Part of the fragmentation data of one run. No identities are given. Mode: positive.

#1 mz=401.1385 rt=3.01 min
mass/charge	intensity
156.055	129
167.067	520
173.066	120
191.081	150
205.083	216
208.050	175
209.056	127
210.066	166
217.082	736
219.098	193
235.077	125
247.092	352
254.053	170
263.103	143
267.063	175
272.147	377
291.102	120
293.082	136
315.085	154
319.094	136
323.125	170
330.108	304
331.115	524
332.119	116
351.120	354
371.146	191
383.146	999
384.147	372

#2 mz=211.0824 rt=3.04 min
mass/charge	intensity
105.032	979
105.066	530
106.038	857
107.082	428
109.062	428
109.096	428
119.051	571
123.043	469
123.080	449
133.064	449
133.096	693
135.077	754
136.084	530
137.094	857
145.027	449
146.106	551
147.074	510
149.059	653
149.132	449
153.062	449
153.091	999
157.115	571
175.149	877
177.053	673
187.057	490
193.118	449
193.160	591
196.132	530

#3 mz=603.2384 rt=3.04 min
mass/charge	intensity
209.047	177
227.056	338
228.063	52
245.067	418
246.068	40
263.078	189
415.162	999
416.167	176
433.167	52

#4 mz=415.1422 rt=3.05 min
mass/charge	intensity
112.084	188
153.022	180
165.016	188
171.032	647
189.040	336
201.035	180
209.046	442
209.152	205
211.095	254
219.080	188
222.075	180
227.055	999
228.062	278
229.051	205
236.114	188
245.068	787
263.076	475
313.128	229
323.711	262
335.226	246
370.095	188
379.064	188
383.201	188
395.160	197
399.257	221
413.105	188
413.165	188
413.213	262

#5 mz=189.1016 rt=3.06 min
mass/charge	intensity
91.055	61
97.099	134
107.082	159
111.038	53
111.081	56
125.094	999
128.057	70
133.100	106
135.076	64
143.105	103
145.106	53
146.104	53
149.969	67
153.090	103
158.074	56
167.973	53
171.100	405
172.096	50
173.104	59
173.124	73
178.093	61
181.093	59
187.054	56

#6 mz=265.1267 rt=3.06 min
mass/charge	intensity
95.046	255
115.053	340
119.085	329
125.058	414
130.079	276
139.112	436
155.098	287
157.051	255
167.109	298
173.056	882
185.115	616
189.857	266
190.063	266
200.100	266
203.075	446
205.083	744
207.140	329
209.116	999
213.110	255
218.089	255
227.095	298
235.066	255
240.059	255
247.075	446
247.134	414
249.146	552
257.215	276
263.132	266

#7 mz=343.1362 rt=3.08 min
mass/charge	intensity
97.964	53
105.031	455
106.035	60
123.008	56
131.824	56
133.103	60
145.048	60
146.075	56
161.972	58
163.074	999
164.076	106
177.121	58
179.111	51
181.047	116
195.098	56
199.067	60
215.056	90
233.066	56
239.145	60
243.150	51
245.091	53
257.055	53
324.105	53
326.119	53
327.082	82
341.154	85
341.193	90
341.296	53

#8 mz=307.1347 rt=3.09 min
mass/charge	intensity
123.043	221
129.022	221
133.029	231
139.077	210
149.058	200
150.132	231
151.143	200
152.053	210
161.042	273
168.143	210
178.080	263
195.101	221
201.108	200
209.046	221
218.067	252
220.074	242
222.102	231
224.091	231
237.026	294
248.104	210
258.048	284
259.080	221
263.977	242
291.122	231
291.207	210
299.139	231
305.133	999
305.210	242

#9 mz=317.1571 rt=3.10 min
mass/charge	intensity
105.032	493
106.038	61
107.048	554
108.050	74
123.081	64
133.061	221
134.068	61
139.993	53
141.059	74
147.078	74
148.081	66
149.059	999
150.058	137
158.995	61
161.068	61
161.094	53
173.082	66
177.088	125
181.122	66
183.098	66
187.111	109
221.080	76
237.090	71
271.115	64
272.173	64
275.077	58
281.156	66
283.162	61

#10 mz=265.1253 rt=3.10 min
mass/charge	intensity
97.063	245
105.028	245
107.043	224
108.059	275
109.098	398
117.068	224
133.094	224
149.093	224
152.070	265
153.095	326
154.117	265
157.088	285
167.103	224
173.058	275
173.122	245
185.112	418
190.058	347
203.070	234
205.071	326
209.115	826
213.090	234
229.144	438
230.122	265
231.135	357
234.178	275
249.110	245
249.147	999
259.087	245

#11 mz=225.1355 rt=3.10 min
mass/charge	intensity
89.057	81
91.057	78
99.042	156
105.036	78
109.065	81
109.105	85
119.081	75
120.088	78
121.097	71
123.078	152
125.093	78
135.079	125
137.094	210
149.097	207
150.101	102
153.063	78
161.130	75
168.068	75
172.069	112
175.042	75
189.125	217
190.131	139
191.077	159
207.136	999
208.140	115
216.110	81
223.091	139
223.180	81

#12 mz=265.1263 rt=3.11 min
mass/charge	intensity
102.050	353
108.970	268
113.056	292
124.046	280
135.078	304
147.117	280
149.095	317
155.106	511
163.105	280
163.146	280
167.104	292
169.083	304
173.113	292
180.030	317
182.127	292
183.057	292
195.101	292
199.103	353
200.061	292
209.057	378
209.113	560
217.083	329
219.045	280
229.139	999
238.992	304
240.069	280
249.148	524
263.128	524

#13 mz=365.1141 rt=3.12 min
mass/charge	intensity
106.047	938
109.065	666
109.981	787
125.100	696
131.081	605
137.131	666
149.126	727
163.072	696
165.079	878
170.020	696
171.095	696
211.076	636
232.081	605
242.081	696
243.100	999
255.064	605
268.193	848
271.053	696
285.272	666
287.103	636
313.100	727
317.021	666
333.170	878
345.068	605
345.105	787
363.125	605
363.173	999
363.215	696

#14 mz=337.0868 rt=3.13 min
mass/charge	intensity
91.048	121
99.044	127
121.097	116
125.056	221
148.093	116
151.037	166
151.067	132
175.099	116
182.082	121
187.092	127
189.089	199
194.138	149
214.101	138
222.119	121
227.056	149
233.145	138
235.000	132
238.052	132
241.086	149
243.128	127
244.102	121
256.100	116
261.177	116
286.076	127
301.171	144
307.061	116
321.214	121
335.181	999

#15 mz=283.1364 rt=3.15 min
mass/charge	intensity
91.055	257
93.066	228
133.061	209
139.145	228
163.111	238
164.056	238
165.066	219
166.079	209
167.137	219
174.099	247
174.992	209
179.103	209
191.106	238
191.177	219
196.140	209
205.123	247
210.068	219
223.095	219
223.132	342
227.146	209
228.145	266
231.109	228
231.140	228
249.151	209
253.082	999
263.041	209
263.120	209
281.135	352

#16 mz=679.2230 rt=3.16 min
mass/charge	intensity
109.065	48
123.041	57
131.046	46
213.113	57
249.154	48
266.084	51
273.086	57
297.065	48
299.015	60
320.083	48
337.101	379
337.195	48
338.102	216
341.201	53
350.176	51
359.934	48
361.664	48
365.133	999
366.136	149
383.217	51
429.653	48
482.300	60
491.095	48
491.178	48
509.163	55
521.621	53
524.299	57
677.244	48

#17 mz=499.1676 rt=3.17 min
mass/charge	intensity
105.068	141
133.089	148
139.037	141
153.053	155
158.002	225
163.077	141
169.042	148
176.098	162
193.084	162
197.047	281
223.131	155
247.072	141
265.031	141
268.079	141
273.097	162
299.132	155
309.113	169
315.077	169
331.068	176
337.103	999
338.103	281
345.097	155
346.169	141
362.137	155
395.149	141
401.043	155
412.697	155
472.142	169

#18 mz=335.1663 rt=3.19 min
mass/charge	intensity
105.030	581
106.035	930
108.087	465
123.038	465
131.117	442
136.048	511
143.101	488
149.058	999
150.057	488
151.096	442
203.108	418
235.165	442
251.012	442
253.105	465
267.077	488
285.099	442
297.148	465
315.194	697
317.120	604
332.654	511
333.161	395
333.205	511

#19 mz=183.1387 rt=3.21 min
mass/charge	intensity
141.957	43
153.051	59
156.137	999
157.138	122
181.046	160

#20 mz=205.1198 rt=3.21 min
mass/charge	intensity
107.083	131
109.094	157
130.910	144
145.015	131
147.115	131
156.135	150
159.063	150
178.118	999
178.170	131
179.116	189
185.102	157
187.065	150
189.121	137
194.101	137
196.134	150
203.064	150
203.137	85

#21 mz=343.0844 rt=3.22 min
mass/charge	intensity
105.031	571
106.034	110
127.071	80
132.970	83
155.068	107
163.074	999
164.075	110
168.995	74
171.064	89
181.048	390
182.051	83
199.055	178
205.037	77
209.112	98
213.990	77
220.992	107
232.105	74
238.052	137
239.059	80
249.044	74
265.013	116
266.015	89
267.081	80
283.029	214
288.138	74
291.119	74
325.090	208
326.095	131

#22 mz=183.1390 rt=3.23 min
mass/charge	intensity
97.061	126
97.966	140
100.988	81
105.026	65
110.035	62
121.060	62
123.038	68
135.114	62
153.054	114
154.055	62
155.927	75
156.135	999
157.143	126
158.142	68
164.072	62
165.087	107
167.142	62
168.050	78
181.047	535
181.086	65
181.123	75

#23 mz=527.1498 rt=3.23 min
mass/charge	intensity
97.065	50
125.058	77
137.098	54
140.043	66
153.054	54
167.065	60
181.048	999
182.055	46
184.070	48
185.080	165
193.054	50
194.094	66
199.056	111
207.104	66
229.077	56
233.075	87
234.078	46
241.065	48
244.970	48
267.159	66
303.092	46
317.138	50
318.084	85
325.094	81
343.100	246
374.226	48
422.133	60
525.189	50

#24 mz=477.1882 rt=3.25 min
mass/charge	intensity
99.079	122
163.056	101
186.060	108
190.076	91
195.078	171
198.100	87
199.072	238
205.103	87
211.071	402
217.155	94
219.079	157
220.081	140
225.098	168
232.087	119
237.086	230
238.094	108
250.098	133
251.103	115
265.142	115
267.152	423
277.089	91
279.135	726
280.139	196
297.145	999
298.148	234
303.064	115
313.088	115
388.110	105

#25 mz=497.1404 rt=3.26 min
mass/charge	intensity
107.048	71
110.033	38
125.057	114
127.036	59
151.037	999
152.042	56
153.050	112
154.063	59
169.048	233
179.007	50
185.078	156
187.113	42
193.079	39
253.064	56
255.067	36
275.083	49
279.126	55
295.078	140
296.087	42
297.145	52
300.826	36
313.090	288
314.089	52
323.085	36
337.105	49
366.098	36
401.669	42
412.156	42

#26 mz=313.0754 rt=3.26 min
mass/charge	intensity
91.054	80
105.032	329
106.035	74
108.017	74
137.128	77
143.106	74
145.103	80
149.058	999
150.062	107
151.036	107
163.006	74
169.045	127
174.971	80
177.090	134
202.071	80
209.115	117
225.089	80
237.145	77
247.078	131
249.048	87
253.175	80
272.026	94
275.193	131
279.136	117
292.093	87
295.083	80
295.189	114
311.175	134

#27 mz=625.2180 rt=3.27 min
mass/charge	intensity
105.034	40
111.041	73
123.089	40
138.028	57
139.032	39
140.052	40
145.105	49
153.055	61
181.013	42
181.047	999
182.047	40
199.061	133
216.031	39
217.114	64
247.090	42
247.131	62
265.140	370
266.145	123
266.191	40
313.093	52
313.158	42
325.088	51
330.102	40
343.103	486
365.126	46
441.729	44
460.153	44
486.299	46

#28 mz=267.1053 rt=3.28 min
mass/charge	intensity
107.084	195
109.065	186
140.066	229
147.108	186
155.976	178
157.100	203
159.081	186
159.113	186
184.067	195
184.091	203
185.134	203
189.133	178
201.080	195
209.112	195
229.081	186
231.137	186
238.129	254
245.045	720
246.050	229
248.113	263
249.147	186
250.147	195
251.151	195
251.189	195
252.161	203
263.057	186
265.102	237
265.139	999

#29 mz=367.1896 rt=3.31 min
mass/charge	intensity
185.110	31
195.096	59
229.071	31
239.145	32
251.123	225
252.124	32
276.044	43
291.153	56
293.134	53
309.164	157
365.133	999
365.194	61

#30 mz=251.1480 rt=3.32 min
mass/charge	intensity
117.063	490
119.081	415
131.046	415
131.085	509
133.100	396
135.078	528
142.078	546
147.081	735
150.064	453
157.058	396
157.100	584
161.090	453
163.105	453
165.097	415
167.065	716
172.074	453
175.149	490
181.082	471
182.103	453
189.072	396
189.129	433
195.134	471
204.172	773
230.122	433
233.154	471
247.083	566
249.105	528
249.143	999

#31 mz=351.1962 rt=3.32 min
mass/charge	intensity
99.043	355
130.081	423
132.903	321
141.065	355
141.162	423
153.090	440
154.053	339
167.067	372
189.083	321
201.131	321
207.136	321
209.115	423
210.070	372
215.027	321
247.084	339
251.126	339
251.163	321
264.099	542
272.101	457
287.086	372
289.094	423
293.127	355
295.194	406
333.154	372
333.201	474
344.126	457
349.172	609
349.198	999

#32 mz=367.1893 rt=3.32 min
mass/charge	intensity
109.061	31
147.117	31
167.065	32
192.982	35
199.112	32
241.046	32
243.099	49
249.104	39
251.125	112
252.123	44
267.155	56
282.082	34
291.145	45
293.132	52
297.158	36
309.164	45
365.134	999
365.190	164

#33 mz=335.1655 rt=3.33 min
mass/charge	intensity
105.033	360
113.018	360
120.887	360
122.033	328
145.077	360
149.021	311
149.058	999
150.061	671
152.070	311
161.095	311
181.039	344
196.082	377
197.083	360
234.151	360
236.084	377
244.180	475
245.156	442
247.078	377
257.093	409
258.108	377
262.113	360
266.129	377
268.053	328
278.103	426
279.125	360
292.253	377
296.216	344
333.155	688

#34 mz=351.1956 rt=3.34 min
mass/charge	intensity
103.052	300
105.030	343
109.063	328
157.041	300
165.125	314
169.047	300
177.046	300
179.955	314
191.100	328
196.118	314
213.124	300
223.149	343
235.159	385
239.139	300
246.126	314
246.182	328
247.090	314
267.097	328
291.150	357
293.135	500
296.147	314
307.138	314
309.211	314
332.180	314
333.194	471
349.160	714
349.193	999
349.261	328

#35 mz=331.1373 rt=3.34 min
mass/charge	intensity
105.031	315
113.061	67
127.103	56
137.056	90
149.058	999
150.061	118
151.072	169
151.096	60
163.071	93
166.086	67
177.073	65
186.061	56
189.093	190
191.088	65
210.066	86
223.065	88
227.103	63
228.079	56
238.058	63
249.107	58
255.097	109
257.135	56
277.179	211
285.109	100
287.129	246
300.133	56
313.020	65
313.135	123

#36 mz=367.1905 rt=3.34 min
mass/charge	intensity
141.068	31
195.094	32
233.112	36
251.056	31
251.122	109
287.150	31
291.156	64
293.133	50
309.169	90
347.179	46
349.202	41
365.134	999
365.195	124
365.235	56

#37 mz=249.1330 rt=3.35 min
mass/charge	intensity
105.030	411
128.062	470
130.910	451
153.050	411
159.078	411
160.053	999
161.051	470
174.004	372
178.045	411
182.055	529
189.055	490
193.079	451
199.074	568
201.788	411
207.050	470
208.093	470
210.021	431
221.110	568
222.072	451
228.044	353
229.077	372
230.044	392
233.136	431
247.128	823

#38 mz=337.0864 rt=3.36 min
mass/charge	intensity
109.059	131
115.023	164
131.083	164
142.075	125
150.967	131
151.047	131
153.071	125
169.122	131
174.051	125
181.074	131
195.092	138
199.019	158
221.072	151
223.025	112
240.303	138
251.167	131
253.007	138
265.008	145
301.167	184
305.138	158
313.122	125
317.165	118
318.236	138
319.209	151
332.215	151
335.181	999

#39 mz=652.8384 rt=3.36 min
mass/charge	intensity
129.065	41
133.085	102
183.097	43
210.085	48
224.142	41
229.050	50
262.055	43
311.060	41
327.194	57
337.102	999
337.195	84
338.107	298
339.104	68
349.183	46
351.151	45
355.150	46
372.101	41
395.220	43
407.200	57
493.662	46
558.810	43
633.886	46
641.882	54
642.373	57
645.374	45
650.398	89
650.897	57
651.310	68

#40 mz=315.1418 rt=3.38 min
mass/charge	intensity
105.032	295
106.036	88
131.046	52
133.084	48
135.080	48
149.058	999
150.060	144
153.085	48
161.012	48
161.093	50
167.147	84
171.079	46
177.089	283
193.084	48
209.121	65
211.073	59
217.084	61
225.083	88
241.084	67
256.116	59
262.152	48
277.139	75
277.180	86
279.134	517
280.138	67
283.185	71
295.183	48
313.160	423

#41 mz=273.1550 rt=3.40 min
mass/charge	intensity
101.056	226
105.029	234
106.036	104
109.030	109
111.043	999
112.045	113
121.059	109
121.101	84
129.053	773
130.057	130
145.101	92
149.058	715
150.060	163
155.107	100
157.083	109
173.048	117
174.101	117
183.100	251
187.013	88
201.086	84
201.111	593
202.107	263
215.100	88
230.026	84
231.049	84
248.057	84
257.093	88
271.055	104

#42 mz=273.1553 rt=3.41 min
mass/charge	intensity
91.055	118
98.974	114
101.058	104
111.042	404
112.045	104
117.070	123
119.088	100
129.053	999
130.058	173
137.096	114
139.056	109
147.059	168
149.060	109
149.094	118
169.057	100
170.093	95
183.076	123
183.100	395
191.062	123
195.103	109
201.069	118
201.109	323
201.162	177
202.108	114
230.044	100
237.151	100
238.083	104
258.065	109

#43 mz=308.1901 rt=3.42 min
mass/charge	intensity
101.057	36
111.042	78
129.053	135
183.098	64
201.110	999
202.111	103
203.113	35
273.167	321
274.171	71
291.179	44

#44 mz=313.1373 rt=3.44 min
mass/charge	intensity
95.050	42
105.031	179
106.039	48
114.059	67
119.081	46
123.078	46
131.083	44
140.115	48
148.876	44
149.058	999
150.063	78
161.131	48
165.069	42
177.089	71
188.113	42
189.126	46
212.101	44
221.098	63
225.118	63
233.109	99
234.111	57
239.062	46
249.154	46
261.150	44
272.954	42
283.091	57
295.175	46
297.175	42

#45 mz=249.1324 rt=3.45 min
mass/charge	intensity
91.055	510
102.044	510
117.068	408
121.064	510
126.103	489
143.044	387
144.116	408
156.051	448
163.990	428
169.016	489
172.056	448
173.129	428
175.108	469
176.082	448
179.047	469
189.012	469
189.053	408
201.074	408
202.060	448
205.066	530
207.027	489
207.056	408
218.086	999
228.079	469
233.135	591
237.982	530
238.952	571
246.113	571

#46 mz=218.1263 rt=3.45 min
mass/charge	intensity
101.060	85
104.001	78
106.032	70
111.042	104
112.050	85
129.052	170
131.046	74
132.974	70
137.092	85
138.050	92
146.000	100
147.062	74
155.104	159
160.052	81
160.100	74
160.992	85
163.146	78
165.115	92
167.000	70
177.091	74
178.066	92
183.100	141
198.089	92
200.044	81
201.109	999
202.115	196
202.798	96
203.127	92

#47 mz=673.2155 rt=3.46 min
mass/charge	intensity
103.052	68
125.059	139
137.060	212
139.112	71
151.037	999
152.038	144
156.071	79
169.047	109
181.050	267
203.102	73
221.114	98
225.107	125
245.129	71
295.078	84
313.090	536
314.097	101
327.156	120
328.155	103
331.150	93
335.175	73
337.101	114
343.101	174
346.144	79
370.053	71
447.208	73
469.101	150
559.266	73
605.680	73

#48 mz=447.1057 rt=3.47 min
mass/charge	intensity
115.053	251
117.069	148
145.063	126
146.032	52
149.058	51
155.059	121
159.042	116
173.058	296
189.052	128
190.059	61
198.029	54
199.045	56
205.086	129
210.063	59
217.047	679
218.047	135
234.087	52
238.060	56
249.074	999
250.075	175
293.063	137
303.077	59
331.115	540
332.118	102
357.131	65
383.107	112
384.115	63
385.124	90

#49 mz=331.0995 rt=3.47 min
mass/charge	intensity
94.041	68
105.031	233
149.058	999
150.060	95
155.024	62
163.049	71
165.125	62
175.107	65
183.129	60
189.130	62
195.039	60
208.044	60
209.059	62
211.040	119
211.167	60
212.113	68
213.049	60
223.076	79
229.083	62
232.083	60
275.202	73
277.182	62
291.031	71
293.214	71
294.153	60
295.189	92
299.093	84
312.178	73

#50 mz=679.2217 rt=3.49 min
mass/charge	intensity
131.046	54
139.070	56
153.049	58
165.089	54
181.049	114
223.068	58
233.077	54
250.962	60
263.073	56
272.160	67
277.076	60
307.176	56
330.232	56
335.181	107
337.102	513
338.103	78
351.216	94
362.209	58
365.133	999
366.135	320
367.138	217
372.044	58
372.923	56
416.238	56
498.728	58
569.657	58
581.213	60
590.853	60

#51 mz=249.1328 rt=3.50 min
mass/charge	intensity
119.086	367
133.052	417
133.099	253
142.056	304
165.099	240
167.062	278
171.066	341
183.070	253
190.935	240
191.097	304
196.093	695
197.122	266
205.118	266
207.090	266
211.062	329
229.074	999
241.139	304
247.082	607

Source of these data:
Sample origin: Homo sapiens
MS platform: maXis
Run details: material: skin swab
Project: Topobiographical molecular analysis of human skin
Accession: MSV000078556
